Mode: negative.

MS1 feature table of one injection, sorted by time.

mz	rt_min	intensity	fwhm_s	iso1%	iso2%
324.758	8.84	2.3e1	11	-	-
222.828	8.84	2.0e1	10	-	-
562.707	8.84	1.5e1	9	-	-
359.730	8.84	1.3e1	5	-	-
629.549	8.84	1.2e1	11	-	-
429.787	8.86	2.8e1	14	-	-
322.751	8.86	2.6e1	5	-	-
321.744	8.86	1.6e1	21	-	-
430.800	8.86	1.2e1	7	-	-
190.920	8.86	9.4e0	11	-	-
100.929	8.88	2.8e1	8	-	-
145.895	8.88	2.0e1	19	-	-
316.856	8.88	1.5e1	7	-	-
344.850	8.89	2.5e1	6	-	-
128.927	8.89	8.1e0	19	-	-
262.811	8.91	2.2e1	9	-	-
299.782	8.91	1.9e1	14	-	-
178.842	8.91	1.8e1	12	-	-
184.886	8.91	1.6e1	15	-	-
302.781	8.93	3.3e1	7	-	-
319.759	8.93	1.7e1	5	-	-
166.889	8.93	1.7e1	6	-	-
217.824	8.95	1.7e1	8	-	-
103.917	8.95	7.3e0	7	-	-
303.779	8.96	2.8e1	15	-	-
100.928	8.96	2.2e1	6	-	-
126.902	8.96	1.0e1	8	-	-
404.695	8.96	9.1e0	7	-	-
464.660	8.96	9.1e0	7	-	-
220.825	8.98	2.7e1	9	-	-
237.862	8.98	2.1e1	18	-	-
246.932	8.98	1.5e1	14	-	-
316.862	8.98	1.3e1	16	-	-
418.781	9.00	2.4e1	18	-	-
188.882	9.00	2.2e1	17	-	-
638.983	9.00	1.8e1	7	-	-
166.885	9.00	1.7e1	16	-	-
783.940	9.00	1.4e1	7	-	-
192.922	9.00	1.4e1	14	-	-
447.126	9.00	1.3e1	10	-	-
163.888	9.00	1.3e1	11	-	-
247.934	9.00	1.1e1	16	-	-
114.929	9.00	8.5e0	9	-	-
636.002	9.01	2.9e1	8	-	-
240.861	9.01	2.8e1	28	-	-
190.881	9.03	2.3e1	9	-	-
316.755	9.03	1.7e1	12	-	-
628.961	9.03	1.6e1	15	-	-
117.923	9.03	1.5e1	13	-	-
531.196	9.03	1.4e1	10	-	-
134.887	9.03	1.1e1	9	-	-
186.879	9.03	1.0e1	7	-	-
528.064	9.05	3.3e1	9	-	-
262.815	9.05	3.2e1	26	-	-
527.058	9.05	2.5e1	7	-	-
678.945	9.05	2.2e1	10	-	-
239.861	9.05	1.1e1	7	-	-
630.968	9.06	2.8e1	10	-	-
675.957	9.06	2.4e1	9	-	-
786.932	9.06	2.4e1	9	-	-
533.054	9.06	1.4e1	8	-	-
246.924	9.06	1.2e1	5	-	-
751.933	9.06	7.1e0	5	-	-
142.888	9.08	2.9e1	18	-	-
674.936	9.08	2.7e1	10	-	-
238.862	9.08	2.3e1	17	-	-
671.957	9.08	2.1e1	12	-	-
344.853	9.08	2.0e1	8	-	-
772.872	9.08	1.6e1	7	-	-
316.858	9.08	1.3e1	11	-	-
681.970	9.08	1.0e1	9	-	-
627.673	9.08	9.1e0	9	-	-
672.952	9.10	2.0e1	9	-	-
137.003	9.10	1.6e1	11	-	-
234.861	9.10	1.6e1	8	-	-
340.848	9.12	2.4e1	17	-	-
145.892	9.12	2.2e1	13	-	-
657.018	9.12	1.7e1	13	-	-
593.628	9.12	1.2e1	7	-	-
189.878	9.12	1.0e1	9	-	-
300.781	9.13	2.7e1	11	-	-
626.974	9.13	1.9e1	7	-	-
774.892	9.13	1.8e1	18	-	-
217.821	9.13	1.2e1	7	-	-
176.850	9.15	2.3e1	23	-	-
293.167	9.17	1.4e1	8	-	-
296.789	9.18	2.4e1	6	-	-
220.821	9.18	2.2e1	14	-	-
301.776	9.18	2.0e1	15	-	-
189.882	9.18	1.4e1	6	-	-
134.892	9.18	1.0e1	14	-	-
250.935	9.20	1.6e1	12	-	-
430.787	9.20	1.3e1	5	-	-
254.834	9.20	1.2e1	9	-	-
102.931	9.22	2.8e1	14	-	-
248.932	9.22	1.8e1	5	-	-
245.808	9.22	1.1e1	5	-	-
101.967	9.22	8.1e0	10	-	-
308.777	9.23	3.2e1	22	-	-
117.923	9.23	2.1e1	8	-	-
